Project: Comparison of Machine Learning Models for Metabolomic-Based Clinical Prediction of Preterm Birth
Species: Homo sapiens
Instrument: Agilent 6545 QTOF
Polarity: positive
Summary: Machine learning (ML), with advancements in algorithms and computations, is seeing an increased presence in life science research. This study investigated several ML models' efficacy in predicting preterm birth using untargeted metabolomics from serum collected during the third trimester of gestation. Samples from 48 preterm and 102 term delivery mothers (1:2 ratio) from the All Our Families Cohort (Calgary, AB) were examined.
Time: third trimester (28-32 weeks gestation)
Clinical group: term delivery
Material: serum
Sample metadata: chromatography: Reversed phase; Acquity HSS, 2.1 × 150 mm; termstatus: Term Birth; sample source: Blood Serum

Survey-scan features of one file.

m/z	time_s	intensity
374.214	357	9.7e2
169.086	357	8.1e2
625.375	358	7.8e2
152.016	358	7.1e2
420.264	358	5.1e2
223.130	358	2.3e3
223.094	358	1.0e3
195.099	359	1.0e3
327.177	359	5.1e2
139.112	359	6.9e2
419.261	359	2.7e3
287.183	359	1.4e3
209.079	359	1.0e3
231.060	359	4.2e2
333.144	360	1.6e3
261.109	360	7.1e2
144.138	360	1.2e3
224.128	360	5.9e2
310.200	360	5.7e2
669.401	361	4.2e2
343.172	361	4.2e2
280.018	362	1.1e3
295.151	362	2.0e3
257.136	362	6.6e2
177.007	362	5.7e2
149.024	363	8.6e2
271.150	363	2.0e3
181.123	363	5.2e2
464.290	363	5.8e2
203.104	364	2.4e3
198.148	364	4.8e2
128.565	364	4.3e2
142.122	365	5.4e2
309.130	365	1.7e3
265.141	365	1.1e3
261.106	365	1.0e3
177.148	365	9.6e2
368.209	365	5.4e2
291.117	366	2.5e3
247.154	366	2.1e3
163.568	366	1.9e3
313.161	366	1.0e3
143.055	366	1.4e3
317.193	366	5.4e2
265.104	366	4.4e2
236.127	367	8.1e2
244.026	367	5.6e2
222.045	367	4.5e2
251.125	367	2.2e3
239.162	367	1.6e3
390.221	367	4.6e2
319.114	367	4.6e2
507.313	368	2.7e3
253.105	368	7.1e2
271.150	368	1.9e3
253.141	368	2.2e3
178.086	368	9.2e2
157.084	368	4.3e2
255.119	369	1.3e3
225.110	369	8.4e2
277.104	369	4.7e2
202.100	370	9.5e2
508.316	370	5.9e2
182.118	370	5.3e2
267.157	370	4.7e2
339.177	370	4.9e2
224.081	370	4.6e2
285.097	371	1.2e3
263.125	371	5.3e2
296.148	371	5.2e2
551.339	372	2.3e3
125.096	372	6.2e2
233.076	372	6.2e2
303.119	372	1.3e3
211.094	372	1.2e3
342.189	372	5.8e2
347.159	372	4.6e2
277.141	373	1.4e3
285.130	373	9.3e2
209.079	373	6.4e2
325.161	374	7.3e2
238.108	374	5.3e2
236.129	374	7.3e2
211.133	374	4.4e2
357.188	375	2.1e3
595.365	375	1.9e3
241.141	375	1.2e3
302.232	375	7.0e2
239.162	376	2.2e3
231.099	376	9.9e2
305.135	376	5.3e2
180.048	376	5.3e2
596.368	376	4.4e2
237.110	377	2.3e3
341.193	377	5.2e2
197.079	377	1.3e3
91.007	377	4.2e2
183.149	378	8.1e2
225.147	378	6.0e2
271.147	378	4.5e2
521.291	378	4.1e2
249.109	379	1.4e3
264.157	379	1.2e3
289.102	379	5.5e2
105.033	379	1.4e3
255.120	380	2.4e3
223.094	380	1.3e3
227.127	380	7.5e2
90.008	380	5.8e2
323.146	380	7.0e2
242.175	380	5.8e2
236.133	380	4.1e2
261.110	380	1.3e3
639.391	380	1.3e3
302.031	380	6.3e2
235.130	381	2.7e3
683.417	382	6.7e2
363.215	382	5.5e2
208.075	382	7.8e2
353.203	383	6.1e2
209.115	383	1.5e3
369.187	383	4.8e2
222.146	384	2.0e3
235.094	384	1.6e3
252.157	384	1.0e3
299.145	384	9.9e2
279.156	384	1.8e3
369.144	384	8.3e2
375.216	384	7.7e2
197.115	385	5.4e2
225.111	385	4.2e2
157.078	385	7.4e2
242.114	385	4.2e2
285.130	385	2.5e3
252.123	386	2.5e3
255.193	386	1.3e3
351.177	386	6.1e2
155.038	386	4.5e2
212.037	386	4.2e2
337.161	386	2.2e3
265.104	386	7.1e2
134.096	387	2.4e3
122.097	387	1.6e3
105.033	387	7.6e2
123.044	387	5.1e2
243.157	388	1.6e3
124.551	388	4.2e2
329.156	388	9.5e2
297.166	388	5.2e2
195.099	388	2.0e3
293.195	388	8.2e2
279.120	388	7.7e2
397.229	389	6.6e2
246.243	389	2.7e3
433.275	389	1.0e3
241.178	389	6.2e2
268.224	389	4.5e2
311.182	390	6.0e2
419.242	390	5.6e2
241.104	390	6.8e2
339.177	391	6.3e2
214.144	391	4.7e2
238.177	391	1.2e3
314.232	391	4.1e2
477.302	392	1.4e3
302.031	392	1.1e3
304.028	392	7.4e2
159.116	392	4.6e2
267.157	392	7.4e2
309.130	392	5.2e2
219.175	393	5.9e2
432.256	393	1.2e3
107.085	393	6.4e2
238.149	393	6.5e2
323.182	394	4.5e2
441.255	394	5.1e2
297.130	394	1.2e3
291.120	394	5.8e2
219.099	395	8.5e2
294.168	395	6.4e2
227.104	395	6.1e2
253.141	395	2.2e3
259.130	395	4.5e2
149.116	396	9.6e2
521.328	396	1.7e3
211.133	396	4.9e2
263.125	396	2.1e3
122.096	396	1.5e3
144.138	396	1.5e3
236.162	396	5.0e2
206.117	396	4.6e2
566.357	397	4.8e2
157.083	397	4.6e2
193.120	397	1.5e3
208.133	397	4.3e2
387.234	397	1.4e3
170.575	397	8.7e2
127.073	397	4.1e2
565.354	398	1.8e3
243.158	398	1.6e3
285.166	398	1.5e3
261.169	398	1.3e3
305.134	398	8.4e2
287.183	398	6.1e2
311.109	398	5.5e2
329.191	398	4.4e2
263.161	398	2.8e3
331.208	398	7.1e2
156.138	398	5.1e2
178.121	398	4.1e2
609.381	399	1.6e3
214.144	399	5.7e2
131.929	399	5.0e2
285.130	399	1.7e3
278.172	399	4.2e2
401.167	400	1.5e3
227.126	400	1.4e3
142.562	400	1.3e3
109.101	401	1.7e3
289.096	401	8.8e2
131.002	401	6.0e2
311.146	401	9.5e2
610.384	401	4.8e2
183.102	402	2.1e3
205.084	402	7.4e2
653.407	402	1.5e3
170.154	402	8.9e2
123.081	403	1.3e3
119.086	403	4.7e2
360.211	404	7.9e2
238.113	404	4.6e2
271.115	404	2.0e3
122.964	404	1.1e3
375.234	404	9.2e2
238.145	405	4.9e2
247.130	405	5.7e2
208.133	406	9.0e2
697.433	406	8.7e2
296.154	406	5.6e2
269.172	406	5.6e2
253.178	406	4.9e2
741.459	406	4.8e2
297.130	406	1.0e3
177.089	406	7.3e2
261.109	407	1.8e3
107.966	407	5.0e2
382.224	407	1.1e3
237.146	408	2.6e3
334.237	408	1.6e3
251.125	408	1.1e3
419.260	408	5.0e2
193.120	408	1.3e3
112.059	408	4.8e2
404.739	408	4.8e2
226.973	408	7.8e2
132.004	409	1.5e3
267.120	409	1.4e3
404.237	409	1.0e3
217.081	409	4.6e2
231.099	409	1.2e3
210.146	410	2.3e3
188.165	410	9.8e2
186.957	410	7.9e2
126.549	410	5.2e2
323.182	410	5.6e2
292.190	410	4.1e2
426.250	411	1.0e3
213.112	411	5.2e2
339.177	411	4.4e2
235.094	411	4.1e2
219.175	412	5.1e2
96.961	413	6.9e2
448.264	413	7.2e2
257.172	413	5.8e2
470.276	413	5.3e2
315.177	413	2.7e3
101.950	413	8.3e2
146.565	413	4.3e2
389.214	413	4.1e2
264.158	414	7.9e2
369.142	414	4.3e2
301.198	415	1.9e3
259.054	415	9.5e2
492.290	415	4.3e2
142.056	415	8.3e2
202.120	415	6.4e2
319.117	415	5.0e2
230.175	415	2.4e3
271.151	415	1.4e3
157.122	415	1.1e3
88.510	415	4.3e2
449.211	416	1.2e3
222.101	416	9.2e2
282.101	416	8.2e2
153.091	416	7.2e2
298.073	416	6.7e2
302.044	416	6.4e2
355.172	416	5.8e2
287.080	416	5.2e2
443.195	416	5.1e2
223.130	416	4.7e2
219.098	416	4.5e2
241.075	416	2.7e3
212.019	416	1.3e3
132.549	416	1.0e3
149.540	416	5.5e2
205.084	416	4.7e2
180.138	416	4.6e2
198.186	416	4.5e2
244.190	416	2.5e3
125.096	416	1.2e3
203.128	416	6.3e2
137.096	416	6.2e2
112.036	416	5.8e2
160.957	416	5.1e2
339.141	417	4.4e2
223.094	417	1.3e3
289.141	417	5.0e2
97.968	417	4.2e2
227.183	417	4.2e2
219.138	418	4.3e2
423.198	418	9.6e2
158.154	418	1.1e3
279.039	418	1.1e3
355.208	418	5.8e2
193.120	419	7.8e2
256.130	419	6.0e2
91.007	419	4.4e2
279.120	419	8.0e2
313.161	419	6.4e2
234.117	419	4.6e2
328.248	420	4.2e2
265.104	420	8.4e2
316.247	420	6.4e2
337.161	420	5.2e2
169.086	421	1.0e3
259.131	421	5.7e2
139.112	421	4.8e2
167.107	421	4.4e2
237.109	421	7.6e2
209.151	422	1.0e3
158.002	422	4.6e2
151.148	422	4.2e2
121.101	422	4.6e2
253.141	422	1.1e3
283.151	423	1.1e3
142.976	423	6.7e2
123.116	423	5.5e2
173.164	423	4.8e2
265.141	423	1.0e3
281.171	423	4.5e2
442.336	423	4.1e2
321.166	423	4.1e2
337.197	424	5.2e2
211.133	424	4.3e2
269.172	424	4.0e2
313.198	424	8.1e2
292.190	424	4.9e2
88.509	424	4.2e2
236.162	425	1.1e3
292.152	425	9.1e2
535.344	425	7.6e2
381.187	425	5.4e2
291.120	425	1.6e3
579.370	425	9.7e2
221.115	425	4.5e2
191.164	426	5.4e2
253.104	426	1.8e3
123.081	426	8.7e2
251.162	426	8.6e2
251.125	427	1.5e3
285.203	427	6.8e2
491.316	427	6.6e2
367.218	427	8.5e2
219.099	427	5.9e2
623.396	427	1.0e3
285.130	427	5.0e2
220.170	427	4.2e2
667.422	428	1.0e3
253.178	428	1.3e3
263.125	428	1.5e3
279.120	428	5.3e2
389.233	429	1.2e3
153.127	429	4.6e2
341.193	429	2.6e3
490.297	429	1.6e3
249.146	429	1.3e3
423.199	429	1.2e3
142.041	429	5.7e2
70.991	429	4.7e2
411.245	430	1.3e3
145.065	430	8.0e2
711.448	430	7.8e2
292.188	430	5.5e2
755.474	430	4.9e2
117.070	430	5.8e2
270.206	430	5.0e2
433.259	431	1.2e3
376.127	431	5.6e2
169.594	431	5.6e2
